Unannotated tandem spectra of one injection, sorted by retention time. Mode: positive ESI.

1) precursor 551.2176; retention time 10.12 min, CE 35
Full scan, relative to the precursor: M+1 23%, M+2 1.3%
227.148/4, 305.154/44, 306.163/10, 335.203/48, 336.264/9, 353.253/4, 497.312/24, 498.265/6, 515.233/100, 516.216/22, 533.218/93, 534.253/20

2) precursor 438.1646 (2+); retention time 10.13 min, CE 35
186.070/3, 195.008/4, 267.177/16, 276.034/28, 324.958/4, 348.054/15, 357.110/100, 389.313/7, 429.238/5, 533.328/4, 551.325/53, 713.376/11

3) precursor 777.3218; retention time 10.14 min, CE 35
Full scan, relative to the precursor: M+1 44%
494.162/5, 533.304/7, 551.330/100, 554.227/9, 759.353/8

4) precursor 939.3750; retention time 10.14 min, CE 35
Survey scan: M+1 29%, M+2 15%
421.408/83, 551.322/21, 695.301/33, 812.528/90, 834.065/15, 839.413/34, 877.427/100, 905.474/66

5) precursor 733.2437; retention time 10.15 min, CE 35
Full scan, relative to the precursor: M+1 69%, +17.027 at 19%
506.049/44, 507.143/100

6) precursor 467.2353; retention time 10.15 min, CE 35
170.202/3, 193.800/3, 209.108/4, 224.146/13, 227.072/74, 241.119/100, 333.085/5, 379.707/6, 396.146/10, 420.270/11, 431.121/4, 432.457/5, 438.261/4, 449.282/17, 450.325/46

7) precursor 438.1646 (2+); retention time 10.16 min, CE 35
186.061/3, 195.072/3, 267.047/17, 276.058/32, 348.179/13, 357.109/100, 357.727/7, 389.278/7, 429.157/6, 533.334/5, 551.330/60, 713.327/13

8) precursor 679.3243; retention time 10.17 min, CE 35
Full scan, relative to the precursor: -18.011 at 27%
481.184/42, 517.176/90, 531.384/31, 542.858/34, 585.734/10, 632.350/100, 633.401/70, 661.334/25, 669.516/34

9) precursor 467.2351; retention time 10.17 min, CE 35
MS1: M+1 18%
209.987/6, 227.154/36, 241.088/100, 312.213/3, 333.043/4, 396.435/3, 420.287/4, 432.236/4, 449.372/8, 450.389/7

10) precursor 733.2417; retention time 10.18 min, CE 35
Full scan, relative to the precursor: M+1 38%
419.390/4, 462.226/3, 463.089/7, 506.108/44, 507.156/100

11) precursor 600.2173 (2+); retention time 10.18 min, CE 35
267.134/21, 276.066/23, 324.937/18, 348.072/15, 352.987/7, 357.124/88, 389.286/12, 429.154/26, 438.048/89, 438.863/7, 467.528/7, 500.944/6, 510.195/35, 519.199/79, 520.446/5, 533.281/18, 551.282/77, 582.267/6, 591.390/6, 695.379/7, 713.314/100, 875.323/48

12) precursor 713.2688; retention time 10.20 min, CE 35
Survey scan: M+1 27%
227.100/4, 305.213/48, 335.183/56, 659.332/4, 677.243/100, 695.261/92

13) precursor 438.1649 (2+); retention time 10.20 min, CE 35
144.839/4, 162.958/4, 186.126/4, 195.090/7, 267.173/25, 276.052/37, 324.995/5, 348.106/21, 357.067/100, 358.101/9, 389.186/7, 402.265/3, 429.267/5, 533.184/5, 551.354/59, 713.401/17

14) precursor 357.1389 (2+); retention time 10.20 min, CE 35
144.881/9, 186.122/13, 195.039/15, 267.069/76, 267.999/5, 276.067/100, 305.313/3, 348.081/55, 371.267/7, 389.241/27, 533.209/7, 551.311/76

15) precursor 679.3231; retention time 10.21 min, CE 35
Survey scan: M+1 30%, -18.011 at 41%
335.060/77, 362.801/82, 525.638/71, 615.156/31, 633.021/100, 656.668/57

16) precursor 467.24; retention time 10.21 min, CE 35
170.130/7, 209.062/3, 210.183/11, 227.159/33, 236.911/4, 241.144/38, 333.390/9, 378.330/4, 396.280/3, 420.348/10, 427.027/4, 449.313/10, 450.354/100, 457.938/3

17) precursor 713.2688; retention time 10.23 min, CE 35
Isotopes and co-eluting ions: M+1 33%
227.144/4, 305.173/49, 335.225/58, 353.052/4, 659.320/6, 677.349/100, 695.388/97

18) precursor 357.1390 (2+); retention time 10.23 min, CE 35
145.044/9, 162.670/8, 186.182/12, 195.146/24, 220.152/3, 267.067/94, 267.838/22, 269.607/4, 276.045/100, 279.569/3, 324.921/8, 339.334/10, 348.157/70, 371.231/4, 389.294/41, 409.838/5, 533.292/11, 551.232/88

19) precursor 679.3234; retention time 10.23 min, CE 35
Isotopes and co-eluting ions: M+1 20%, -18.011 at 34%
335.236/14, 378.870/27, 550.292/12, 563.030/21, 612.372/16, 615.092/24, 661.112/100, 662.419/38

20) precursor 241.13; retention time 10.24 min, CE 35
108.937/6, 124.067/7, 126.099/3, 150.138/3, 168.145/6, 170.091/39, 180.157/6, 194.044/8, 197.164/15, 212.137/7, 223.087/17, 224.057/100

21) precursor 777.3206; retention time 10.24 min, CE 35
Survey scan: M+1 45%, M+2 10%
543.105/50, 551.214/28, 552.529/11, 581.727/59, 598.594/39, 605.201/25, 699.433/49, 742.465/33, 760.551/100

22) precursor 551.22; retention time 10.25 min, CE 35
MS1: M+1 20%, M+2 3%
227.174/7, 305.176/56, 335.188/57, 353.078/4, 497.313/31, 515.178/100, 533.228/74

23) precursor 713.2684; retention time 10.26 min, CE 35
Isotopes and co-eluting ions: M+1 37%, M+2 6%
227.108/4, 305.137/47, 317.284/3, 335.184/63, 353.151/4, 659.381/7, 677.280/100, 695.272/95

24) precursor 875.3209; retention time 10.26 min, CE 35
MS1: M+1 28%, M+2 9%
305.157/29, 335.171/40, 677.351/3, 821.354/4, 839.253/61, 857.408/100

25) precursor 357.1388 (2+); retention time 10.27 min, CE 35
144.914/7, 162.570/4, 186.075/9, 194.970/15, 258.124/4, 267.110/71, 276.008/100, 348.067/43, 348.842/6, 371.169/5, 389.180/21, 533.282/8, 551.255/62, 552.267/3

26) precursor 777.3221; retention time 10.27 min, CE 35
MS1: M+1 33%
225.002/4, 336.240/23, 551.620/33, 552.389/100, 581.657/9, 742.476/26, 759.581/31, 760.731/4

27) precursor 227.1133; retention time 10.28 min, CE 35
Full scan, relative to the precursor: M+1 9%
109.989/6, 137.948/7, 156.108/5, 179.984/9, 209.060/29, 210.056/100

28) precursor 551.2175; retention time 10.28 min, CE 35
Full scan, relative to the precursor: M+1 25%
227.173/5, 305.139/48, 335.244/54, 353.245/4, 497.361/30, 515.201/100, 533.278/71

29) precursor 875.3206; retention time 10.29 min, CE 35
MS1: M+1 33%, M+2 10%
305.169/19, 335.236/46, 695.377/5, 839.373/64, 857.380/100

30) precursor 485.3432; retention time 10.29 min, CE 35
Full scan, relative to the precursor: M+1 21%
151.831/3, 229.218/5, 280.125/10, 298.292/4, 325.368/4, 339.315/31, 357.400/100, 386.374/25, 426.396/21

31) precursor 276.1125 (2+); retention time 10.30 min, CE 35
185.980/14, 195.074/9, 258.147/32, 259.151/4, 267.114/100, 353.009/6, 371.197/6, 389.197/10

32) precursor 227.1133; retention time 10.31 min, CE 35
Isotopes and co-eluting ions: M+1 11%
110.031/4, 137.872/7, 156.106/7, 180.037/11, 209.036/31, 210.011/100

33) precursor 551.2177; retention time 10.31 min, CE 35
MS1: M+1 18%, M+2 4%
227.156/4, 305.228/53, 335.136/61, 497.307/30, 515.215/100, 533.249/87

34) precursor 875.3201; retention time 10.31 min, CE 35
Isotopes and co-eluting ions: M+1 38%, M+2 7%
305.190/28, 335.252/36, 515.080/4, 695.426/4, 839.362/58, 857.319/100

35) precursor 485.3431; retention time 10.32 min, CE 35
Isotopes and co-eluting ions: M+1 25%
151.871/3, 226.221/4, 229.232/3, 280.220/10, 325.282/4, 339.319/26, 357.353/100, 386.353/28, 426.317/26

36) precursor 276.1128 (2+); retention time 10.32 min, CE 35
129.119/4, 186.128/13, 194.993/10, 258.151/39, 259.164/6, 267.088/100, 267.790/7, 353.153/5, 371.137/9, 389.245/11

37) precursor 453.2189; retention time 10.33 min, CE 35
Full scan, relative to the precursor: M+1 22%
210.045/10, 227.088/100

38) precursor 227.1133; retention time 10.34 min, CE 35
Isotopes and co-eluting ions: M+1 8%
109.903/5, 137.947/8, 156.010/7, 179.998/11, 209.036/34, 210.091/100

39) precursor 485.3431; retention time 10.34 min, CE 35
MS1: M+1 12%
226.110/3, 229.252/5, 280.203/8, 298.161/4, 325.258/4, 339.297/31, 357.318/100, 386.341/31, 426.314/23

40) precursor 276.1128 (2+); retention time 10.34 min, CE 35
186.136/9, 195.074/10, 258.120/23, 267.109/100, 267.787/8, 353.210/6, 371.265/4, 389.268/10

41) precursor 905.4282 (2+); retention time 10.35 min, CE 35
495.615/73, 840.760/35, 887.474/100, 968.727/12, 1310.928/84, 1460.907/19, 1657.727/26, 1789.755/14, 1797.829/60

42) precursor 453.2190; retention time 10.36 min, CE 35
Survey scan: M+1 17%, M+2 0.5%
210.088/9, 227.063/100

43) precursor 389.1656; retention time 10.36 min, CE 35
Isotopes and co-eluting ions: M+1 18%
227.177/5, 305.178/57, 335.166/50, 353.105/55, 371.255/100

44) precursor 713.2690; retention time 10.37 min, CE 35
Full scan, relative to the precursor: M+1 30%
227.173/4, 305.163/49, 306.196/8, 317.176/3, 335.193/58, 336.261/11, 677.249/89, 678.239/32, 695.276/100, 696.274/30

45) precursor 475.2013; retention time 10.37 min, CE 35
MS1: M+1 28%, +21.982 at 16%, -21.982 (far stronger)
249.086/100

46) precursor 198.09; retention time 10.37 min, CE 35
110.021/17, 138.016/5, 152.040/32, 156.062/12, 180.065/100

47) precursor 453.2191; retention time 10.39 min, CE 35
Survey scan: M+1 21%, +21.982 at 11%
210.130/9, 227.029/100

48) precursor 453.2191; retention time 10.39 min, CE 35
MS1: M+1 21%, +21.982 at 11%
210.147/10, 227.086/100, 228.038/24, 285.091/33, 286.216/4, 435.247/4, 436.397/4

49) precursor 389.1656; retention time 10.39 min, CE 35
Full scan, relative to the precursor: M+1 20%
227.106/4, 305.203/51, 335.248/46, 353.128/59, 371.159/100

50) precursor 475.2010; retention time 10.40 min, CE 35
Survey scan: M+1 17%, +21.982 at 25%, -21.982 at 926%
249.103/100

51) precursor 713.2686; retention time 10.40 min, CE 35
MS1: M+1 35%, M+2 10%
305.134/49, 306.214/7, 335.187/55, 336.283/10, 659.241/5, 677.275/93, 678.332/26, 695.288/100, 696.378/24

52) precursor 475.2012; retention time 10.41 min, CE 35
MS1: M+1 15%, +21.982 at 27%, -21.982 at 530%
249.078/100

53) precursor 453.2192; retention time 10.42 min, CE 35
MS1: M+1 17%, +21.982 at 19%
210.114/9, 211.112/12, 227.054/100, 228.108/81

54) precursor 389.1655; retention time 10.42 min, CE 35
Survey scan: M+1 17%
227.055/3, 305.155/51, 335.184/50, 353.128/55, 371.158/100

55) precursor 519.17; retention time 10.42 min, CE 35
253.150/7, 254.047/3, 271.075/100

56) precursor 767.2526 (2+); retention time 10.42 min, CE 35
519.206/100

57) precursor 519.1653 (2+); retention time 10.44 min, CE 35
253.147/6, 254.154/3, 271.079/100, 501.271/4

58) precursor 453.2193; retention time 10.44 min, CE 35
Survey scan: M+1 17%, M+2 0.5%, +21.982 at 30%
210.158/6, 227.066/100, 228.147/36, 271.024/7, 285.127/49

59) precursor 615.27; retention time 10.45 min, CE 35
305.102/4, 353.293/5, 371.126/4, 384.222/4, 389.227/100, 407.111/6, 468.915/3, 507.203/25, 519.307/16, 533.315/6, 547.201/23, 569.080/6, 574.598/5, 575.214/13, 587.183/7, 591.967/5, 596.535/5, 597.384/5

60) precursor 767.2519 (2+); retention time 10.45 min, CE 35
519.248/100, 1015.326/18

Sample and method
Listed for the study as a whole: food metagenome, blank sample
Acquired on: LTQ-FT (Thermo Fisher Scientific)
Sample: food: Pork sausage Vienna; organism: food metagenome
Project: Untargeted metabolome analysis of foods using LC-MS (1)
